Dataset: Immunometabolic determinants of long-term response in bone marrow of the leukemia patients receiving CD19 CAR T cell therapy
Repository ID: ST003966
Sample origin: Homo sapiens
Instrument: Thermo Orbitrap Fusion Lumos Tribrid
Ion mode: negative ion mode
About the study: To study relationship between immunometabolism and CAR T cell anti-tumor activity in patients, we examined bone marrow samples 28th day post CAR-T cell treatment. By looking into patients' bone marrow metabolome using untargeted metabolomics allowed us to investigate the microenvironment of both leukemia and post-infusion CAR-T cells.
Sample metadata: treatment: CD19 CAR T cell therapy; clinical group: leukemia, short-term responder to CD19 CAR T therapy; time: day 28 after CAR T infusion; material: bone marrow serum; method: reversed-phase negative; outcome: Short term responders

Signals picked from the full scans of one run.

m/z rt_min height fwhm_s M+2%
579.0078 10.09 2.2e5 5 -
204.9894 10.10 2.7e5 23 -
146.9234 10.11 8.2e5 90 -
632.3191 10.11 3.8e5 3 -
400.9869 10.11 2.3e5 18 -
559.0021 10.11 2.2e5 17 -
595.0403 10.11 2.2e5 4 -
368.1617 10.12 1.3e6 13 -
768.5509 10.12 3.1e5 33 -
463.0396 10.12 2.9e5 9 -
410.9897 10.12 2.5e5 12 -
733.5512 10.12 2.3e5 7 -
581.0048 10.12 2.3e5 7 -
206.9883 10.12 2.3e5 5 -
319.2644 10.13 6.6e5 3 -
363.2542 10.13 6.3e5 4 -
548.9990 10.14 3.1e5 36 -
578.3024 10.15 1.1e6 4 -
737.2617 10.15 9.7e5 4 -
660.2620 10.15 9.1e5 4 -
1131.6633 10.15 8.2e5 2 -
303.2331 10.15 4.4e5 2 -
691.2557 10.15 3.4e5 2 -
790.5405 10.15 2.9e5 26 -
627.0283 10.15 2.6e5 8 -
605.0250 10.15 2.6e5 9 -
531.0465 10.15 2.3e5 5 -
529.0673 10.15 2.0e5 6 -
829.5776 10.16 1.5e6 81 -
736.2624 10.16 8.7e5 4 -
617.0251 10.16 3.0e5 15 -
449.0433 10.16 2.8e5 7 -
364.9857 10.16 2.3e5 9 -
482.9891 10.16 2.3e5 5 -
441.0365 10.16 2.2e5 4 -
806.5828 10.17 8.2e5 84 -
339.2541 10.17 6.6e5 4 -
340.8594 10.17 5.6e5 31 -
129.9363 10.17 3.3e5 44 -
503.0338 10.17 2.8e5 6 -
130.9925 10.17 2.6e5 26 -
435.3119 10.17 2.4e5 4 -
173.9262 10.17 2.3e5 6 -
872.5628 10.17 2.2e5 4 -
609.0385 10.17 2.1e5 7 -
587.0354 10.18 2.8e5 5 -
417.0365 10.18 2.8e5 41 -
197.0031 10.18 2.5e5 4 -
366.9830 10.18 2.4e5 5 -
341.8574 10.19 7.7e5 54 -
102.9335 10.19 5.7e5 86 -
597.0555 10.19 3.2e5 32 -
520.2660 10.20 9.8e5 3 -
555.2021 10.20 6.4e5 2 -
552.2039 10.20 4.0e5 3 -
975.4911 10.20 3.8e5 43 -
870.5480 10.20 2.5e5 6 -
190.9935 10.20 2.1e5 7 -
465.0549 10.21 2.4e5 15 -
593.0246 10.21 2.3e5 5 -
116.9209 10.21 2.1e5 11 -
639.0284 10.22 2.3e5 5 -
337.1003 10.23 9.3e5 2 -
825.5488 10.23 9.0e5 56 -
307.0189 10.23 2.3e5 5 -
277.0097 10.23 2.1e5 5 -
439.3432 10.25 6.3e5 3 -
243.0058 10.25 2.2e5 4 -
351.2541 10.26 2.7e5 7 -
583.0016 10.26 2.3e5 7 -
877.5792 10.26 2.0e5 6 -
1345.8925 10.26 3.4e5 5 -
245.0035 10.26 2.8e5 18 -
521.0436 10.26 2.4e5 5 -
647.0522 10.27 2.6e5 6 -
206.9883 10.27 2.2e5 7 -
636.2620 10.29 1.5e6 6 -
713.2616 10.29 1.4e6 7 20
735.2434 10.29 4.8e5 5 -
505.2577 10.29 2.8e5 4 -
664.2569 10.29 2.6e5 5 -
712.2623 10.30 1.4e6 6 -
279.2328 10.30 8.3e5 6 -
667.2554 10.30 6.8e5 6 -
621.0378 10.30 2.9e5 17 -
666.2569 10.30 2.8e5 3 -
815.1857 10.30 2.3e5 3 -
435.3121 10.31 5.4e5 6 -
466.2943 10.31 5.2e5 7 -
595.0405 10.31 2.3e5 5 -
535.4006 10.32 5.6e5 5 -
625.0504 10.32 2.5e5 12 -
514.9957 10.32 2.4e5 18 -
375.0260 10.32 2.3e5 10 -
412.9867 10.33 2.3e5 5 -
194.9882 10.33 2.3e5 12 -
546.2817 10.35 5.1e5 2 -
997.6272 10.35 4.8e5 4 -
246.9814 10.35 2.9e5 10 -
479.3380 10.36 1.1e6 3 -
